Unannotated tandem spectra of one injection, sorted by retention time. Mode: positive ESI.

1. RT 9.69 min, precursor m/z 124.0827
124.0823	100
106.0593	2
105.0283	2

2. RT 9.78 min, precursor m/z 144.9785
144.9809	11
133.9586	2
131.9559	10
123.9619	13
121.9612	100

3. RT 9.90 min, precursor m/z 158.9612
101.0516	8
90.9706	100
87.0848	10

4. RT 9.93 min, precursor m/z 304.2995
304.3025	100
302.3030	38
239.9224	13
221.0573	7
212.2367	20
194.1326	18
193.0803	5
178.0083	9
165.1386	15
106.0892	15
92.0499	9
91.0477	41

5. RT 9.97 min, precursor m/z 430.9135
429.2397	5
428.3036	6
428.2641	5
374.1781	5
362.2346	7
298.9344	10
296.0918	10
293.8682	7
252.8777	13
233.0256	5
227.9490	7
226.9492	100
202.9470	4
158.9606	59
126.9623	6
95.0798	7
90.9713	43
80.9358	4

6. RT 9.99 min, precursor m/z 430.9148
429.4029	4
429.3105	3
377.2291	5
361.0240	5
294.9404	3
288.9955	5
267.1626	3
252.8748	3
230.9884	3
227.9545	4
226.9491	100
184.8832	5
184.8591	4
182.8895	4
158.9628	30
158.9303	2
108.9839	3
90.9706	52

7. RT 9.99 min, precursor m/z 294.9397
278.1379	7
233.1414	13
226.9769	12
226.9496	25
225.1143	9
222.1456	10
159.9644	6
158.9824	9
158.9602	66
131.9981	8
127.1457	10
116.0495	9
109.0930	8
108.9786	8
107.9601	6
91.0515	7
90.9689	100
83.0810	9

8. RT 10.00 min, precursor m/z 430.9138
429.3188	3
429.2833	2
428.3825	2
377.2571	2
345.1432	2
252.8771	3
226.9498	100
226.8892	3
184.8824	5
163.0076	3
162.0428	2
158.9614	24
158.0203	3
90.9700	43

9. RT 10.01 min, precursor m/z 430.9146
365.1056	2
252.8740	2
228.9551	4
227.9536	8
226.9507	100
158.9603	40
90.9698	31

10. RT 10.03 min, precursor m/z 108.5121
107.0047	9
106.0100	69
105.0055	13
100.0679	10
99.9391	12
98.0024	21
97.0039	89
96.0050	100
95.0033	11
88.9899	11
87.9975	20
87.8914	15
86.9973	50
86.9807	12
85.9993	25
83.9886	21
80.9385	13
77.9923	18

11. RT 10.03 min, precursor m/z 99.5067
98.0012	13
97.0037	100
96.0038	6
92.9422	3
88.9969	4
87.9985	24
86.9977	9
78.9927	3

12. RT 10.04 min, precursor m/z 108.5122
107.0109	5
106.0094	20
105.0098	14
104.0096	7
100.0090	3
99.0058	2
98.0068	9
97.0026	17
96.0030	100
95.0055	14
88.9950	3
87.9966	3
86.9979	97
85.9993	11
77.9930	4
76.9965	2

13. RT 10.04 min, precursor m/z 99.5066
98.0010	11
97.0036	100
96.0024	34
88.9959	3
87.9990	32
86.9972	20
77.9925	3

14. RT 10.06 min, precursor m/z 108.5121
106.0088	10
105.0084	16
99.0067	4
98.0065	3
97.0039	5
96.0030	100
95.0057	20
86.9978	98
85.9996	16

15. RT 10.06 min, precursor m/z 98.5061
97.0030	53
96.0037	67
95.0048	8
90.9399	9
88.0005	18
86.9978	100
85.9996	6
82.9876	3
77.9931	6
76.9996	3

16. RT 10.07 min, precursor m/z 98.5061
97.0040	15
96.0030	100
95.0055	9
90.9393	3
87.9972	2
86.9975	87
86.0001	9
77.9922	4

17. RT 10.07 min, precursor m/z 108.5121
105.0085	8
104.0100	4
99.0064	2
98.0085	2
97.0046	5
96.0028	94
95.0070	14
90.9416	2
87.9993	2
86.9974	100
85.9995	26
77.9912	4
76.9930	2

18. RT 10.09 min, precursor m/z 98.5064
97.0049	7
96.0035	100
95.0049	6
90.9415	3
87.9975	2
86.9975	78
86.0001	4
77.9913	6

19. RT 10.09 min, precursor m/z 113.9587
113.9588	67
108.9529	31
108.0060	2
100.9373	19
98.9998	5
92.9421	3
90.9417	100
89.9949	5

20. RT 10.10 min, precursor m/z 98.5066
97.0053	3
96.0037	100
95.0062	3
90.9419	4
87.9994	4
86.9977	87
85.9999	3
77.9927	7

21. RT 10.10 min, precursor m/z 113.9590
113.9583	82
111.0128	2
108.9523	33
108.0056	4
100.9382	20
100.0010	4
99.0006	5
91.9417	4
90.9412	100

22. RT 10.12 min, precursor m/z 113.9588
113.9588	66
108.9531	25
108.0052	3
102.9998	3
100.9385	22
90.9416	100
89.9441	2

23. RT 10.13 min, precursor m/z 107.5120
99.9821	3
99.9359	9
98.9453	7
98.0666	3
97.0022	8
96.0013	18
95.0065	35
94.0074	4
93.0088	6
88.9203	8
88.0002	7
86.9975	37
85.9995	100
84.9971	7
76.9923	8

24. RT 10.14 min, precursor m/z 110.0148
106.0086	2
105.0089	14
99.9422	3
99.0074	13
98.0092	2
97.0042	5
96.0035	90
95.0057	8
86.9976	100
86.0002	8
77.9926	7

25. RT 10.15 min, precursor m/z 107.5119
105.0095	42
98.9399	14
96.0024	42
95.0066	86
94.0093	14
86.9931	27
85.9996	100

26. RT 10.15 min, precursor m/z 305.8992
284.8886	16
282.8801	100
267.8949	14
264.8737	19
262.9906	15
258.8730	36
255.8759	30
253.8715	22
238.8961	15
230.8709	13
226.8929	35
214.8971	14
208.8825	17
190.8735	19
180.8857	15
179.8815	13
150.9535	16
118.9320	15

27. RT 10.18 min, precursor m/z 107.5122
105.0145	23
104.0087	13
99.0086	16
98.0049	18
97.9479	11
97.0037	17
96.0032	73
95.0050	74
93.0174	29
90.9390	9
89.9328	14
88.9443	10
88.9281	33
88.0176	9
86.9964	57
86.0004	100
79.0475	18

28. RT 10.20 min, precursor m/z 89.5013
87.9986	2
86.9979	100
85.9992	7
77.9923	4

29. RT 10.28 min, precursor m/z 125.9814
124.0701	5
120.9771	6
120.9533	12
115.9440	11
108.0414	7
107.9304	6
102.9654	11
102.9432	21
97.0216	9
94.0079	8
84.9530	100

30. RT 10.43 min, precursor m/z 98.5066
96.0037	100
89.9346	5
88.9467	5
87.0646	3
86.9972	93

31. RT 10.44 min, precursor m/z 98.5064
96.0032	100
90.9423	6
86.9963	59
86.0072	7
78.9944	12

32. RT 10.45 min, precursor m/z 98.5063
97.0038	6
96.0039	100
95.0233	5
88.9434	4
87.1057	5
86.9972	90
86.0006	12
77.9902	4

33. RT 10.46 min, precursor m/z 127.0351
127.0340	100
125.0357	7
109.0254	17
102.9655	7
85.9480	5
84.9511	18

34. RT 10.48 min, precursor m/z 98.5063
97.0005	11
96.0031	67
90.9443	8
86.9988	100
86.0029	10
77.9926	11

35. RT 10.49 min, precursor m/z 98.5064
96.0025	100
89.9297	7
86.9980	32
86.0001	11

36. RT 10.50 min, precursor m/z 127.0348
127.0352	100
109.0204	24
102.9688	9
102.9414	9
84.9493	4
82.0585	11
81.0182	5

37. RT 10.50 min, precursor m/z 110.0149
110.0154	5
108.0142	5
105.0100	11
99.9268	2
99.0493	2
99.0074	14
98.0102	3
96.0031	88
95.0062	4
90.9403	5
88.0147	4
87.0720	4
86.9975	100
86.0026	7

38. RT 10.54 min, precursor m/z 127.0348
127.0351	100
93.9506	5
84.9530	21
81.0242	7
76.9241	6

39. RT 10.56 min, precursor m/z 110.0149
110.0167	7
107.0068	3
106.0126	5
105.0103	11
99.0040	3
96.0037	100
95.0054	3
87.0520	3
87.0216	2
86.9980	80
82.9964	3
77.9902	6

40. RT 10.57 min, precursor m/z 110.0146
110.0122	4
105.0067	16
99.9431	6
99.0074	18
98.0109	6
97.0044	9
96.0033	100
95.9724	4
95.0065	10
88.9481	3
88.0165	5
87.1220	7
86.9981	71
85.9973	6
82.9926	6
81.0234	5

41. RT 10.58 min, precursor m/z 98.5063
97.0056	20
96.0029	100
95.0063	12
87.1207	11
86.9975	54
85.9990	23
80.0055	12

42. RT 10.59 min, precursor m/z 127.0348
127.0345	100
118.9366	4
109.0584	8
109.0232	54
108.0381	7
104.9981	4
102.9601	5
101.0095	7
98.9473	8
89.9329	8
84.9519	9
81.0240	12

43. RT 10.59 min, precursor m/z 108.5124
105.0116	18
104.0122	17
99.0091	8
98.0134	15
96.0023	100
95.0049	42
89.9355	19
86.9987	66
86.0020	40
82.9909	19
80.0460	20

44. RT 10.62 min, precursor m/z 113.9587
113.9603	47
108.9591	22
100.9304	13
90.9399	100

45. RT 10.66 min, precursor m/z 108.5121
105.0066	15
99.9398	7
99.0104	6
97.0038	6
96.0024	100
95.9804	6
95.0067	24
90.8956	5
86.9975	49
85.9966	5
84.9994	8

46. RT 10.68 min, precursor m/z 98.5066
96.0034	88
95.0066	11
86.9982	100
86.9003	5
85.9997	12
82.9991	7
82.9364	12

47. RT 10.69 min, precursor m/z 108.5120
105.0113	18
99.9414	5
96.0036	100
95.0972	6
90.9406	10
86.9969	39
86.0011	26

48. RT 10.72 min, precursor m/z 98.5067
97.0039	3
96.0034	94
95.8581	4
95.0076	4
90.9453	3
88.9972	3
88.0174	5
86.9974	100
85.9998	5
77.9914	2

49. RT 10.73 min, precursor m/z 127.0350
127.0343	100
120.9819	18
110.0225	7
109.1090	5
109.0236	31
108.0307	6
99.0380	14
88.9598	6
84.9514	23
81.0266	12
80.0422	10

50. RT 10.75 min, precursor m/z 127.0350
127.0341	100
116.9198	11
109.0220	36
108.0432	14
102.9526	12
98.9695	6
98.0535	13
84.9533	34
81.0265	13

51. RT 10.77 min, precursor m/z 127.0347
127.0343	100
120.9787	8
109.0217	33
107.9452	7
102.9650	16
97.0205	11
88.9479	6
84.9538	39
81.0244	4

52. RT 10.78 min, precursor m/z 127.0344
127.0353	100
117.9523	11
109.0974	11
109.0234	25
108.0397	8
86.9582	9
86.0220	7
85.0447	6
84.9516	46

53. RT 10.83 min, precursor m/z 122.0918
122.0934	14
106.0685	5
105.0638	100
103.0483	6
103.0334	4
95.0439	6
90.9414	8
88.0170	10

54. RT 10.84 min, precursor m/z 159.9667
159.9651	66
153.9526	52
146.9583	50
145.9323	17
143.9794	11
141.9589	14
136.9430	22
133.0468	22
132.9725	11
131.9728	28
130.0732	15
129.9506	16
128.9480	100
118.9336	11
113.9571	19
102.9645	12
90.9415	28
88.9622	17

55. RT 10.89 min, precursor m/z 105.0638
105.0652	100
88.9451	10
80.0526	14

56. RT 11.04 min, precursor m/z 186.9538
182.9521	16
181.9515	100
163.9375	25
161.0698	16
159.9653	16
152.0608	11
148.9759	18
145.9288	17
144.0218	11
141.9678	9
140.9602	11
136.9537	21
128.9471	21
105.9539	10
105.9310	36
90.9456	11
89.0346	9
88.9614	10

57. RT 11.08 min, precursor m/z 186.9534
181.9471	100
173.0711	20
169.0808	19
164.0674	11
163.9401	43
162.0234	20
153.9481	13
148.9771	18
146.9599	47
145.9213	22
136.9512	13
135.9445	13
129.9411	14
128.9463	45
123.9206	12
118.9392	25
117.9547	13
105.9280	17

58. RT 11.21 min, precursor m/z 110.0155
110.0176	7
106.0119	11
105.0081	20
100.0035	4
99.0075	33
98.0091	5
97.0023	5
96.0331	4
96.0027	100
90.9420	3
88.9955	5
87.1127	10
86.9971	95
85.9978	4

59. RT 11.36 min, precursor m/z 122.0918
119.0092	11
105.0632	100
104.0496	7
103.0482	17
96.0437	7
79.0476	36
77.0324	9

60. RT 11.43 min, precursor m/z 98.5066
96.9988	14
96.0024	49
95.0056	18
86.9985	100

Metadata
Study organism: Homo sapiens
Instrument: maXis
Medium: tryptic soy broth
Extract: SPE, 100% methanol elution
Method: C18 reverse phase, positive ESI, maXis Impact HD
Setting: aerobic
Strain: Microbacterium sp. F0373
Material: culture supernatant
Study: HMP cultures full set
